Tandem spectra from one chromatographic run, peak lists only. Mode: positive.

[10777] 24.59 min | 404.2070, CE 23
* 101.685/1.00
* 95.908/0.82
* 56.307/0.76
* 144.303/0.76
* 66.697/0.75
* 103.275/0.74
* 84.661/0.71
* 78.793/0.69

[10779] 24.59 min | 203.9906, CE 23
* 203.991/1.00
* 202.090/0.24
* 150.099/0.14
* 116.865/0.14

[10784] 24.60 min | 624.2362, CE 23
* 202.078/1.00
* 228.969/0.23
* 485.312/0.18
* 422.519/0.18
* 529.250/0.17
* 69.920/0.16
* 293.160/0.15
* 516.702/0.15
* 105.964/0.15
* 436.276/0.14

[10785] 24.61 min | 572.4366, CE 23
* 202.078/1.00
* 153.177/0.19
* 203.082/0.17
* 309.005/0.16
* 290.786/0.15
* 174.082/0.14
* 441.919/0.14

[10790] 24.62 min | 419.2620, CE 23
* 202.078/1.00
* 228.960/0.53
* 81.032/0.20
* 203.080/0.19
* 269.291/0.18
* 321.867/0.18
* 50.000/0.17
* 99.084/0.16
* 191.864/0.16

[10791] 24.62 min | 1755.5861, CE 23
* 202.078/1.00
* 228.973/0.17
* 663.155/0.17
* 191.503/0.16
* 655.996/0.16
* 195.811/0.14

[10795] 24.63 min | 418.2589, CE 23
* 202.078/1.00
* 212.175/0.23
* 203.083/0.23
* 248.889/0.23
* 218.960/0.21
* 351.917/0.18
* 124.950/0.18

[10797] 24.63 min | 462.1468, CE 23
* 202.078/1.00
* 228.970/0.24
* 426.834/0.19
* 308.829/0.19
* 328.284/0.16
* 264.721/0.16
* 135.915/0.16
* 382.033/0.16
* 158.946/0.15
* 218.797/0.15

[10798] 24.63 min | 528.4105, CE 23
* 202.078/1.00
* 281.783/0.18
* 183.086/0.18
* 448.324/0.16
* 330.285/0.16
* 203.082/0.15
* 89.053/0.14
* 102.134/0.14

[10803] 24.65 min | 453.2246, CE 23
* 453.225/1.00
* 61.114/0.26
* 100.848/0.25
* 122.532/0.25
* 126.169/0.24
* 120.489/0.24
* 100.989/0.23
* 61.853/0.23
* 278.398/0.23
* 76.481/0.22

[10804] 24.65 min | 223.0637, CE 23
* 223.064/1.00
* 191.118/0.23
* 65.042/0.20

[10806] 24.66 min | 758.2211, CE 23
* 299.062/1.00
* 429.088/0.65
* 503.107/0.60
* 415.037/0.53
* 355.069/0.38
* 359.028/0.38
* 281.051/0.36
* 239.095/0.18
* 221.085/0.16
* 341.018/0.16
* 225.044/0.11
* 149.045/0.11
* 167.056/0.08
* 295.105/0.08
* 88.978/0.08
* 758.222/0.07
* 228.966/0.07
* 449.404/0.07

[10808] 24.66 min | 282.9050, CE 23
* 68.036/1.00
* 206.203/0.88

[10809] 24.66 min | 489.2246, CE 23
* 489.226/1.00
* 390.851/0.06
* 204.993/0.05
* 164.806/0.05

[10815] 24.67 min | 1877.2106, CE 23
* 524.899/1.00
* 302.660/0.99
* 201.998/0.98
* 986.530/0.91
* 1478.359/0.86
* 228.964/0.86
* 466.225/0.85
* 600.203/0.84
* 285.771/0.84
* 884.934/0.83
* 774.425/0.83
* 303.376/0.80

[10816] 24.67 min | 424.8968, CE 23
* 144.978/1.00
* 403.859/0.95
* 60.919/0.91
* 379.344/0.89
* 122.037/0.89
* 84.070/0.85

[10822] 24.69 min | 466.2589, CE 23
* 260.890/1.00
* 239.857/0.92
* 169.008/0.87
* 264.251/0.85
* 68.052/0.83
* 288.109/0.81
* 119.864/0.79
* 459.133/0.77

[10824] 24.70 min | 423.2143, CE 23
* 423.214/1.00
* 383.697/0.07
* 391.777/0.06
* 379.863/0.06
* 66.973/0.06
* 226.021/0.06
* 342.058/0.05

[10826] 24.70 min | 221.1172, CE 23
* 221.117/1.00
* 90.977/0.33
* 151.929/0.05
* 161.095/0.04

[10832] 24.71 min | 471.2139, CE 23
* 471.213/1.00
* 202.089/0.28
* 130.026/0.20
* 417.167/0.17
* 82.110/0.16

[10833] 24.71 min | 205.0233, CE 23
* 205.023/1.00
* 88.978/0.15
* 202.090/0.15
* 82.007/0.09
* 55.041/0.08
* 77.938/0.08
* 100.923/0.08
* 190.861/0.07

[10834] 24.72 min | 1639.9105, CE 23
* 962.858/1.00
* 249.321/0.94
* 173.444/0.90

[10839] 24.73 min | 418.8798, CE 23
* 54.075/1.00
* 59.790/0.95
* 162.355/0.89
* 158.293/0.86
* 69.007/0.85
* 416.213/0.82
* 107.486/0.79
* 72.337/0.76
* 54.210/0.72

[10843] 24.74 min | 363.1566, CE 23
* 363.157/1.00
* 60.045/0.20
* 233.055/0.18
* 82.942/0.17
* 181.919/0.17
* 178.902/0.16

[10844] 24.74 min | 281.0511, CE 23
* 228.971/1.00
* 281.052/0.44
* 246.049/0.32
* 76.080/0.29
* 240.831/0.29
* 152.078/0.29
* 124.003/0.25

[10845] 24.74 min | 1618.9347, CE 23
* 228.960/1.00
* 228.975/0.55
* 1444.875/0.38
* 210.559/0.36
* 350.939/0.33
* 428.929/0.33
* 772.128/0.32
* 196.393/0.32
* 631.324/0.32
* 155.222/0.32
* 581.773/0.31
* 661.884/0.31
* 179.251/0.31
* 205.190/0.30
* 893.982/0.29
* 445.566/0.28
* 175.488/0.27

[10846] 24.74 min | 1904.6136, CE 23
* 202.089/1.00
* 340.960/0.56
* 232.605/0.56
* 666.883/0.55
* 237.067/0.55
* 329.832/0.55
* 201.607/0.54
* 205.548/0.54

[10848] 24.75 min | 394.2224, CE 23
* 384.080/1.00
* 175.217/0.98
* 128.898/0.92

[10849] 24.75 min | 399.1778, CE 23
* 399.178/1.00
* 228.970/0.04
* 188.190/0.02
* 286.045/0.02

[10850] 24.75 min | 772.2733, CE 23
* 228.966/1.00
* 281.126/0.19
* 547.702/0.19
* 102.106/0.17
* 237.748/0.17

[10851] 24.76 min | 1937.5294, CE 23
* 202.089/1.00
* 1725.266/0.82
* 1367.643/0.73
* 1236.227/0.71
* 287.459/0.66
* 231.663/0.65

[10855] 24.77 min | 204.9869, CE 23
* 204.987/1.00
* 88.978/0.18
* 55.082/0.13

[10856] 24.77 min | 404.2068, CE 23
* 228.967/1.00
* 196.177/0.31
* 236.201/0.28
* 111.956/0.26
* 232.859/0.25

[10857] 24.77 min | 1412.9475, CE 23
* 202.089/1.00
* 431.913/0.59
* 166.976/0.59
* 1038.781/0.58
* 716.637/0.58
* 314.657/0.57
* 372.689/0.56
* 195.975/0.55
* 226.972/0.54

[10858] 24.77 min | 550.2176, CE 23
* 239.971/1.00
* 208.912/0.95
* 375.307/0.92
* 76.896/0.90
* 500.321/0.89
* 83.052/0.86
* 79.112/0.84
* 446.284/0.84

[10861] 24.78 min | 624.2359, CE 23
* 228.964/1.00
* 334.848/0.86
* 191.954/0.85
* 622.298/0.84
* 295.104/0.82
* 184.791/0.81
* 446.278/0.80
* 555.312/0.77
* 180.101/0.77
* 207.803/0.74

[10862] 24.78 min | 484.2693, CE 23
* 484.275/1.00
* 336.663/0.31
* 155.173/0.28
* 445.174/0.27
* 292.725/0.27
* 283.158/0.26
* 147.858/0.25
* 278.069/0.25
* 241.824/0.23

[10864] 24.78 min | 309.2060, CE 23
* 202.090/1.00
* 92.954/0.55
* 64.027/0.53
* 202.918/0.53
* 291.958/0.53
* 129.841/0.51
* 130.961/0.49
* 111.070/0.48

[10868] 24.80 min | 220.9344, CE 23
* 90.977/1.00
* 181.904/0.19
* 220.934/0.19
* 85.989/0.17

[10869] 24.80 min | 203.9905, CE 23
* 203.991/1.00
* 88.978/0.14
* 45.975/0.11

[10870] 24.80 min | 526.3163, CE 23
* 214.209/1.00
* 290.165/0.95
* 309.685/0.93
* 245.283/0.88
* 167.069/0.86

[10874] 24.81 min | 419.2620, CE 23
* 228.971/1.00
* 149.205/0.66
* 228.958/0.63
* 62.636/0.48
* 63.441/0.48
* 107.988/0.48
* 61.360/0.47
* 156.710/0.47
* 77.429/0.47
* 127.415/0.44
* 288.677/0.42

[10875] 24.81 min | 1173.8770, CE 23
* 591.229/1.00
* 155.888/0.99
* 228.962/0.93
* 620.065/0.92
* 219.756/0.85
* 128.024/0.80

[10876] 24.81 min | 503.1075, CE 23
* 299.061/1.00
* 415.038/0.87
* 202.090/0.56
* 281.051/0.44
* 217.867/0.35
* 247.032/0.32
* 119.981/0.31
* 91.051/0.30

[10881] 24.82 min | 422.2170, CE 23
* 202.089/1.00
* 228.971/0.60
* 314.772/0.52
* 62.901/0.51
* 58.027/0.46
* 190.105/0.45

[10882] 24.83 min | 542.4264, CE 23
* 202.090/1.00
* 83.568/0.71
* 63.285/0.59
* 61.837/0.56
* 73.423/0.55
* 113.564/0.54
* 236.388/0.52
* 86.470/0.52
* 431.865/0.50
* 70.201/0.46

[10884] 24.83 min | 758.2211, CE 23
* 299.062/1.00
* 429.089/0.54
* 503.107/0.53
* 415.036/0.37
* 355.070/0.36
* 281.051/0.29
* 359.028/0.25
* 239.095/0.19
* 221.085/0.15
* 149.045/0.13
* 341.018/0.11
* 202.089/0.09
* 758.219/0.07
* 295.103/0.06
* 167.056/0.06
* 107.967/0.06
* 339.092/0.06
* 624.099/0.05

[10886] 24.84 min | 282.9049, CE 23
* 241.734/1.00
* 166.964/1.00
* 184.906/0.89

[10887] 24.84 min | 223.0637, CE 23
* 223.063/1.00
* 84.949/0.20
* 52.946/0.17

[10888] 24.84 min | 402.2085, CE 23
* 88.978/1.00
* 183.868/0.70
* 329.707/0.66
* 204.027/0.66

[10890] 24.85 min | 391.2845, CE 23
* 228.966/1.00
* 179.916/0.87
* 227.857/0.73
* 193.918/0.66
* 55.077/0.63

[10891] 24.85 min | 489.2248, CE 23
* 489.225/1.00
* 94.459/0.06
* 73.556/0.06
* 171.810/0.06
* 358.920/0.05
* 102.539/0.05
* 52.744/0.05

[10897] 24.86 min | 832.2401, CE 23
* 355.070/1.00
* 202.078/0.35
* 299.063/0.28
* 415.038/0.19
* 429.090/0.19
* 281.052/0.19
* 160.032/0.10
* 228.967/0.09
* 331.902/0.09
* 221.085/0.09
* 493.327/0.09
* 89.940/0.08
* 254.013/0.08
* 153.955/0.08
* 126.102/0.07
* 203.086/0.07

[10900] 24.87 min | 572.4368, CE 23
* 202.078/1.00
* 111.882/0.19
* 209.216/0.17
* 300.867/0.17
* 259.752/0.16
* 176.068/0.16
* 101.135/0.16
* 176.025/0.16
* 61.074/0.15
* 153.070/0.14

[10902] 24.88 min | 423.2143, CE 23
* 423.214/1.00
* 202.077/0.43
* 194.862/0.07
* 82.868/0.07
* 89.040/0.06
* 208.799/0.06
* 186.829/0.05
* 89.907/0.05

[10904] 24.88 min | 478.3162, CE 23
* 202.078/1.00
* 203.082/0.27
* 353.325/0.24
* 363.673/0.23
* 118.968/0.23
* 70.898/0.22
* 59.055/0.21

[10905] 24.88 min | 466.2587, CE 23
* 202.078/1.00
* 328.665/0.21
* 50.039/0.21
* 223.159/0.21
* 150.012/0.17
* 148.886/0.16
* 69.006/0.16
* 203.081/0.16
* 207.762/0.15
* 157.203/0.15

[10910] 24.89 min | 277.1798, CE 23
* 277.180/1.00
* 202.078/0.46
* 203.081/0.08
* 62.951/0.07
* 66.091/0.07
* 99.093/0.07

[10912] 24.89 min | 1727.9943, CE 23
* 202.078/1.00
* 417.223/0.26
* 792.402/0.25
* 927.612/0.24
* 624.148/0.24
* 1112.364/0.23
* 757.997/0.22
* 172.719/0.20
* 423.854/0.20
* 160.515/0.19
* 151.451/0.18

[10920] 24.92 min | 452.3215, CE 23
* 228.970/1.00
* 132.048/0.41
* 184.212/0.40
* 414.725/0.38
* 233.289/0.38
* 52.945/0.38
* 93.004/0.37
* 67.058/0.36
* 375.902/0.36

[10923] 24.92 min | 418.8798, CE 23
* 228.964/1.00
* 163.957/0.77
* 78.031/0.73
* 366.884/0.69
* 200.063/0.69
* 177.212/0.68
* 213.776/0.63
* 238.099/0.63

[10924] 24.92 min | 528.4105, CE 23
* 365.181/1.00
* 180.375/0.86
* 79.664/0.85
* 129.207/0.83
* 62.799/0.83
* 180.957/0.82
* 159.215/0.80
* 117.155/0.75
* 75.270/0.75
* 90.562/0.74

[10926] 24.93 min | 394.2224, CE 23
* 149.517/1.00
* 89.336/0.96
* 121.490/0.95
* 82.907/0.93

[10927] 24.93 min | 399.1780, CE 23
* 399.177/1.00
* 203.086/0.10
* 228.971/0.05
* 228.958/0.03
* 133.928/0.02
* 54.937/0.02
* 86.121/0.02

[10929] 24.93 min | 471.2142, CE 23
* 471.214/1.00
* 423.478/0.21
* 53.925/0.20
* 303.934/0.18
* 317.921/0.16
* 349.206/0.16
* 60.063/0.16
* 64.054/0.16

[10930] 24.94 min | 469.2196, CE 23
* 469.221/1.00
* 344.118/0.31
* 403.976/0.31
* 237.249/0.31
* 63.081/0.30
* 276.824/0.29

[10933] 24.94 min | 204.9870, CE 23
* 204.987/1.00
* 202.090/0.27
* 88.978/0.19
* 60.032/0.14
* 102.026/0.13
* 96.121/0.13
* 46.035/0.13

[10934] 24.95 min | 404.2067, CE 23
* 228.959/1.00
* 228.973/0.95
* 286.757/0.66
* 88.978/0.60
* 250.078/0.47

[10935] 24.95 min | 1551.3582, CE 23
* 228.969/1.00
* 202.089/0.46
* 563.532/0.24
* 1082.377/0.23
* 712.796/0.23
* 212.755/0.22
* 651.516/0.21

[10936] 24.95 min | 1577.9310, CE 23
* 948.969/1.00
* 620.838/0.99
* 415.941/0.94
* 1271.655/0.94
* 734.359/0.91
* 251.988/0.90
* 388.055/0.88
* 565.745/0.88
* 1359.719/0.88
* 276.979/0.88
* 247.415/0.87
* 268.491/0.86
* 612.134/0.82
* 203.197/0.81

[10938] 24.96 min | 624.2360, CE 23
* 149.436/1.00
* 163.911/0.89
* 285.032/0.85
* 330.325/0.84
* 345.518/0.83
* 85.425/0.77

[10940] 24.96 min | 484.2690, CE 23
* 484.276/1.00
* 228.961/0.38
* 278.745/0.36
* 220.226/0.31
* 107.146/0.31
* 445.471/0.31
* 52.953/0.30
* 113.886/0.29

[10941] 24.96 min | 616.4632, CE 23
* 228.959/1.00
* 228.975/0.74
* 202.089/0.68
* 455.730/0.37
* 340.837/0.36
* 353.963/0.34

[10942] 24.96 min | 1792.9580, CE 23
* 202.089/1.00
* 1509.614/0.62
* 1019.248/0.60
* 1029.091/0.58
* 228.972/0.57
* 1022.074/0.51
* 432.097/0.51
* 1359.844/0.50
* 157.665/0.47
* 194.479/0.47
* 193.665/0.47
* 193.798/0.47
* 342.233/0.46
* 151.354/0.45

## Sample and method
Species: Homo sapiens
Instrument: Thermo Orbitrap Exploris 240
Study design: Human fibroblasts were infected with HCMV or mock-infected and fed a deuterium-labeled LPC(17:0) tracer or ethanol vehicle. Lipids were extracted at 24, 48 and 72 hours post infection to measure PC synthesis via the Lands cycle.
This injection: time: 48 hours post infection; treatment: HCMV infection (TB40/E-GFP); material: cultured fibroblast cells; strain: HFF-hTERT fibroblasts; chromatography: Reversed phase; Phenomenex Kinetex C18 (100 x 2.1mm,2.6um)
Title: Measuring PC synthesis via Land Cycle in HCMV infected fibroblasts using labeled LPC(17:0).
